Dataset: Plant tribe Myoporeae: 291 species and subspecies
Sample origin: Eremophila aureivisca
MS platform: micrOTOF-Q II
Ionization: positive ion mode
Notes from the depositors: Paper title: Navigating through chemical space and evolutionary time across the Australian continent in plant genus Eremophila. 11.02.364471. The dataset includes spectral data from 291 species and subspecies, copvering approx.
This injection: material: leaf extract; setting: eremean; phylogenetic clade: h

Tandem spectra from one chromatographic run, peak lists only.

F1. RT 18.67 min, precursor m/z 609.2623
# major [over 20%]
609.266
# minor [up to 20%]
590.467

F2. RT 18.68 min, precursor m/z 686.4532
# major [over 20%]
191.103	209.115	317.210	335.229
# minor [up to 20%]
107.089	192.108	193.137	210.124	271.184	299.197	299.251	315.189	318.213	333.203	336.227	351.234	652.423	669.370

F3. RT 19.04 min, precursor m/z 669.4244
# major [over 20%]
191.108	209.114	317.215	335.225
# minor [up to 20%]
159.117	191.214	192.114	193.115	210.123	253.201	267.242	289.219	290.327	299.201	318.240	395.263	651.439	652.415

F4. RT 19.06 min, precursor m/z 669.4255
# major [over 20%]
191.106	209.116	317.207
# minor [up to 20%]
145.104	181.162	192.113	210.118	289.217	299.197	315.182	318.215	335.221	335.290	336.220	525.315	651.412	651.538	652.415

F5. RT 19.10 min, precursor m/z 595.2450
# major [over 20%]
595.251
# minor [up to 20%]
143.092	187.154	535.211

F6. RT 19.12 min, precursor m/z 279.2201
# major [over 20%]
67.054	81.069	95.085	109.102
# minor [up to 20%]
79.055	82.070	83.083	93.068	96.091	97.104	105.069	107.086	121.099	123.115	137.133	145.100	189.128	199.109

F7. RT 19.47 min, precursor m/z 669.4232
# major [over 20%]
191.106	209.117	317.209
# minor [up to 20%]
91.060	125.091	133.113	177.132	189.086	192.107	193.119	210.120	289.212	299.198	301.220	318.209	335.213	651.431	652.413

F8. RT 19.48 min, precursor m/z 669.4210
# major [over 20%]
191.107	209.116	317.211
# minor [up to 20%]
192.117	193.127	210.123	210.160	217.156	241.171	250.180	289.212	295.182	299.221	301.214	318.210	335.214	336.232	652.434

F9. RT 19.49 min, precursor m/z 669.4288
# major [over 20%]
191.107	209.116	317.211
# minor [up to 20%]
145.097	173.096	179.172	192.110	210.122	289.225	299.188	299.245	318.217	319.216	335.215	336.220	458.781	651.426	652.415

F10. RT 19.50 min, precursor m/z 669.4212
# major [over 20%]
191.106	209.117	317.212
# minor [up to 20%]
173.094	192.109	210.123	287.203	289.218	299.202	301.222	315.221	318.204	318.264	319.224	335.222	336.215	651.444	652.420

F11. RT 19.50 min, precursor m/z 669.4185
# major [over 20%]
191.104	209.115	317.210
# minor [up to 20%]
109.101	145.103	192.109	207.161	210.122	211.122	289.205	299.209	300.203	318.204	333.198	335.225	336.225	651.432	652.456

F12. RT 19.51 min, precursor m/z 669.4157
# major [over 20%]
191.106	209.116	210.119	317.207
# minor [up to 20%]
145.095	169.109	193.136	271.218	293.164	299.195	318.216	331.191	333.205	334.249	335.216	337.242	651.409	652.490

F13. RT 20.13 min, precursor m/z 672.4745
# major [over 20%]
191.108	209.118
# minor [up to 20%]
113.154	177.135	179.180	192.112	193.119	210.116	210.156	239.235	299.200	301.213	303.224	317.210	318.205	319.218	335.222	383.268

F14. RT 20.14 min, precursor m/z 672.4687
# major [over 20%]
191.106	209.116
# minor [up to 20%]
192.106	193.122	210.122	289.215	299.193	300.196	301.213	317.218	318.182	318.258	319.218	321.233	335.223	336.219	337.234	384.307

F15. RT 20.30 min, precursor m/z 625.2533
# major [over 20%]
625.261
# minor [up to 20%]
538.244	539.259	565.243	607.306	608.264

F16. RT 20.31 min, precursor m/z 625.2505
# major [over 20%]
155.083	209.166	275.188	293.227	350.262	496.315	522.266	538.251	565.231	566.246	581.263	607.259	608.262	609.748

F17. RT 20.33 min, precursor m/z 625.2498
# major [over 20%]
93.073	191.108	493.242	521.258	538.263	565.242	567.257	580.372	607.237	607.294	608.247

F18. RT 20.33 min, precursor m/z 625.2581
# major [over 20%]
625.262
# minor [up to 20%]
285.238	294.218	493.221	504.278	538.253	565.260	566.228	566.273	581.275	607.254	608.304

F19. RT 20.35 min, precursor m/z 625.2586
# major [over 20%]
625.262
# minor [up to 20%]
191.131	203.232	259.209	288.231	424.100	538.261	539.270	565.234	565.318	566.244	581.269	607.258	608.268	623.431

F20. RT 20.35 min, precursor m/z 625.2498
# major [over 20%]
293.206	335.259	538.254	538.345	565.244	566.254	581.346	608.257	609.202

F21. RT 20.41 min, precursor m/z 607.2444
# major [over 20%]
607.253
# minor [up to 20%]
132.085	149.116	201.166	309.172	351.308	473.422	547.226	547.318

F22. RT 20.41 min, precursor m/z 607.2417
# major [over 20%]
133.098	315.256	431.412	547.223	548.237	551.942	580.236

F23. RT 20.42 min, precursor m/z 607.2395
# major [over 20%]
281.157

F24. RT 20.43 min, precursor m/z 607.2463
# major [over 20%]
229.194	317.239	547.231	595.667

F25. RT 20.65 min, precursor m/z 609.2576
# major [over 20%]
609.266
# minor [up to 20%]
169.094	294.232	307.201	472.058	515.231	531.229	532.251	549.249	550.256	559.229	568.145	577.224	591.260	592.256	593.258

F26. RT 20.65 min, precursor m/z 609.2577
# major [over 20%]
591.258	592.258
# minor [up to 20%]
191.110	531.231	532.298	549.238	550.253	559.227	577.267	591.487	593.264

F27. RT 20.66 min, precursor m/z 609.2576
# major [over 20%]
591.260	592.255
# minor [up to 20%]
531.240	532.254	536.240	549.253	559.222	591.406	593.252

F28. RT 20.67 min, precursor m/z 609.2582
# major [over 20%]
591.259	592.259
# minor [up to 20%]
531.239	532.232	550.237	559.227	577.246	593.264

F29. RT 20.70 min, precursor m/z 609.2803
# major [over 20%]
591.255	592.265
# minor [up to 20%]
122.118	531.238	532.234	533.256	549.225	550.263	559.245	560.232	593.243	594.285

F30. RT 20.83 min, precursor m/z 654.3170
# major [over 20%]
637.307	638.303
# minor [up to 20%]
93.092	123.113	160.149	163.117	177.117	191.104	193.131	209.117	285.208	301.217	581.241	581.295	582.247	638.435	639.306	652.426

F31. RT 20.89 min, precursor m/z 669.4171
# major [over 20%]
191.107	209.114	317.209
# minor [up to 20%]
145.104	147.110	193.120	193.146	209.186	210.119	289.207	299.198	301.213	318.216	335.234	337.240	525.289	651.419	653.483

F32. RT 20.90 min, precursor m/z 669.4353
# major [over 20%]
191.105	191.137	209.115	299.192	317.208	335.216
# minor [up to 20%]
109.098	145.112	167.161	193.124	204.115	210.120	269.254	290.233	318.219	349.122	651.402	652.437

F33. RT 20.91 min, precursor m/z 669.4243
# major [over 20%]
191.107	209.117	317.203	335.221
# minor [up to 20%]
145.101	173.133	175.122	192.107	193.124	210.126	211.121	299.200	301.255	318.213	319.224	336.231	504.739	651.426

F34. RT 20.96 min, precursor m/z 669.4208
# major [over 20%]
191.107	209.117	317.208	335.219
# minor [up to 20%]
93.083	145.103	192.113	210.121	210.148	299.207	301.216	318.241	319.221	336.226	336.273	415.233	651.428	652.405

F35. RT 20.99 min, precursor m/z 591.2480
# major [over 20%]
368.033	522.817

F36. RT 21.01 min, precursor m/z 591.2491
# major [over 20%]
591.252
# minor [up to 20%]
342.982	522.325	531.257	579.598	589.240

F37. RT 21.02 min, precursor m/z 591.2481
# major [over 20%]
591.254
# minor [up to 20%]
147.044	575.372	589.290

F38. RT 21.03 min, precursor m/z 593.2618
# major [over 20%]
591.251
# minor [up to 20%]
320.144	336.245	435.205	533.233

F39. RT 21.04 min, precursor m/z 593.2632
# major [over 20%]
593.272
# minor [up to 20%]
533.231	534.258	591.250	591.393

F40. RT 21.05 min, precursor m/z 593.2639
# major [over 20%]
591.258
# minor [up to 20%]
105.065	191.112	195.141	533.262	572.583	582.421	590.659

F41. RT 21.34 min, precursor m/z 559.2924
# major [over 20%]
85.064	105.070	161.131	179.141	381.166
# minor [up to 20%]
119.090	162.143	180.149	261.118	273.078	285.072	379.150	381.275	382.172	421.235	439.238	470.954	541.297

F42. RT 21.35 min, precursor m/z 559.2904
# major [over 20%]
85.064	105.069	161.132	179.141	381.164	382.166
# minor [up to 20%]
106.071	119.093	162.135	180.153	261.113	273.076	285.075	379.149	383.166	421.228	439.244	541.281

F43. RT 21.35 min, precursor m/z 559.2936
# major [over 20%]
85.064	105.069	161.132	179.145	381.170
# minor [up to 20%]
86.070	119.082	162.133	259.154	261.116	273.074	285.077	379.146	382.170	405.181	421.236	439.244	541.291

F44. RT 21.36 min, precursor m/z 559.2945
# major [over 20%]
85.064	105.069	161.132	179.142	381.168
# minor [up to 20%]
106.072	119.087	162.135	180.149	261.109	273.074	285.075	379.148	382.171	421.232	439.228	440.243	541.286

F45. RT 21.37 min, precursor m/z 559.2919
# major [over 20%]
85.065	105.069	161.130	162.132	179.142	261.112	381.169
# minor [up to 20%]
119.087	121.097	259.091	273.074	285.075	379.150	382.177	405.188	422.231	439.243	541.298

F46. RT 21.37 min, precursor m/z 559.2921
# major [over 20%]
85.064	105.070	161.133	179.142	261.111	273.081	381.168	382.171
# minor [up to 20%]
81.071	119.086	135.115	162.134	180.146	259.101	285.074	421.240	439.248	541.291

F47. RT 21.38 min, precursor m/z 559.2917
# major [over 20%]
85.065	105.069	161.132	179.142	381.169
# minor [up to 20%]
81.068	106.075	162.137	180.146	259.093	261.113	273.074	285.076	379.152	382.162	421.233	439.246	541.294

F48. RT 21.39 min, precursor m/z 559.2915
# major [over 20%]
85.064	105.068	119.085	161.131	179.143	273.074	381.167
# minor [up to 20%]
81.072	86.069	135.114	180.147	259.096	261.107	285.077	379.152	382.167	439.250	541.287

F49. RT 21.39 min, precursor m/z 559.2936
# major [over 20%]
85.064	105.069	161.130	179.142	261.115	381.167
# minor [up to 20%]
81.070	119.084	162.132	180.144	259.093	273.094	285.075	379.158	382.170	421.234	439.245	541.298

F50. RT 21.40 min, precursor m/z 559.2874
# major [over 20%]
85.064	105.069	161.132	179.142	381.165
# minor [up to 20%]
86.067	147.042	162.136	180.143	259.132	261.110	273.076	285.072	379.153	382.166	439.243	541.292	542.287

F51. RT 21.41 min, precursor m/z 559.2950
# major [over 20%]
85.065	105.069	161.132	179.142	381.172	559.300
# minor [up to 20%]
162.139	180.144	259.098	261.111	273.078	285.073	379.153	382.171	421.228	439.246	541.303	542.304

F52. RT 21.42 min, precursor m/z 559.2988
# major [over 20%]
85.065	105.069	161.131	179.142	261.106	381.165	382.171	559.299
# minor [up to 20%]
121.098	162.139	259.095	273.071	285.074	379.147	421.237	439.237	541.290	542.297

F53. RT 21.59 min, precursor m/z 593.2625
# major [over 20%]
533.247	534.238

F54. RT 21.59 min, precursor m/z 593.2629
# major [over 20%]
533.233	534.268

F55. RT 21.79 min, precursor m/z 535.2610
# major [over 20%]
122.110

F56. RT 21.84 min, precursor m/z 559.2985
# major [over 20%]
85.065	105.072	161.130	179.145	273.077	381.171	559.306
# minor [up to 20%]
81.069	162.137	180.149	259.098	261.106	285.085	379.145	382.169	421.233	439.254	541.292

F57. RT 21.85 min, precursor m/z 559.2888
# major [over 20%]
85.064	105.070	161.130	179.142	273.069	381.171
# minor [up to 20%]
81.069	86.068	119.083	147.044	162.134	259.095	261.106	285.077	379.159	382.178	439.262	541.318

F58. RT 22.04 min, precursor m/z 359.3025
# major [over 20%]
69.068	71.084	81.070	83.084	85.101	95.085	97.099	109.099	123.116	267.271
# minor [up to 20%]
67.055	86.105	99.119	111.113	113.130	137.131	285.280	341.300

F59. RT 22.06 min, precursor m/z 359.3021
# major [over 20%]
69.070	71.084	81.069	83.087	85.101	95.086	97.100	109.101	123.117	267.267
# minor [up to 20%]
57.068	67.054	72.089	99.114	111.115	137.127	341.298	342.305

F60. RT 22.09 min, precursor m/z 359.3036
# major [over 20%]
71.084	81.070	83.084	85.100	95.086	109.099	123.114
# minor [up to 20%]
57.071	67.055	69.072	72.087	86.108	97.102	99.117	111.114	267.268	341.315	341.377

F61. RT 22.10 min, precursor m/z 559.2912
# major [over 20%]
85.066	105.070	161.133	162.139	179.145	273.074	381.171	421.232	439.236	541.296
# minor [up to 20%]
107.087	180.140	189.180	261.112	269.230	285.073	439.341

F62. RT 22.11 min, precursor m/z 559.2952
# major [over 20%]
85.065	161.130	179.143	559.303
# minor [up to 20%]
81.067	86.073	105.069	147.064	149.144	180.144	187.141	261.115	273.070	381.173	382.186	421.229	439.229	439.289

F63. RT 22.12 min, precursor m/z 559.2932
# major [over 20%]
85.064	161.132	559.300
# minor [up to 20%]
105.072	119.082	162.135	163.144	179.138	261.114	273.074	274.100	285.067	356.979	381.166	421.234	439.260	440.261	541.295

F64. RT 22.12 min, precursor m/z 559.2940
# major [over 20%]
85.064	105.069	161.132	179.144	559.301
# minor [up to 20%]
81.066	91.062	93.067	119.086	157.112	162.138	261.110	273.069	285.072	381.165	382.181	439.244	541.298

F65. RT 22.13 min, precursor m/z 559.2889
# major [over 20%]
85.064	105.068	161.131	179.142	273.075	381.168	421.233	439.246	541.303
# minor [up to 20%]
81.069	133.094	145.102	165.047	285.098	367.314	379.151	381.120	440.254

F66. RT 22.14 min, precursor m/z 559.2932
# major [over 20%]
85.062	105.068	161.132	179.141	273.075	381.168	421.231	439.247	541.285
# minor [up to 20%]
86.072	94.071	107.075	147.113	162.142	274.119	285.075	327.160	542.307

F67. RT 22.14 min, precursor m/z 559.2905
# major [over 20%]
85.064	105.069	161.131	179.145	273.073	285.079	379.161	381.173	439.247	541.302
# minor [up to 20%]
117.073	145.106	163.148	259.097	391.201	421.230	440.235	542.297

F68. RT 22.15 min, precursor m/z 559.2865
# major [over 20%]
85.063	105.070	161.133	179.141	273.072	381.168	439.237	440.252
# minor [up to 20%]
119.084	261.110	274.081	285.081	378.799	379.146	421.243	421.355	517.860	541.288

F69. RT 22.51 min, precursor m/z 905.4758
# major [over 20%]
905.481
# minor [up to 20%]
525.343	589.287	611.321	697.315	697.377	697.505

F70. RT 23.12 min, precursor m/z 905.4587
# major [over 20%]
71.072	109.108	147.038	533.355	563.458	697.381

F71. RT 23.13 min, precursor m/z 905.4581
# major [over 20%]
147.040	275.124	589.278	697.365

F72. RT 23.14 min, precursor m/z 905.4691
# major [over 20%]
905.477
# minor [up to 20%]
319.203	589.246	589.314	697.367	698.392	741.412

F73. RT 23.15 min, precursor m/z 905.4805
# major [over 20%]
905.483
# minor [up to 20%]
147.039	191.128	197.144	548.450	589.258	589.371	697.362	697.455	698.427

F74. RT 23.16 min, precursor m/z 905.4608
# major [over 20%]
147.039	191.121	589.269	697.365	698.381
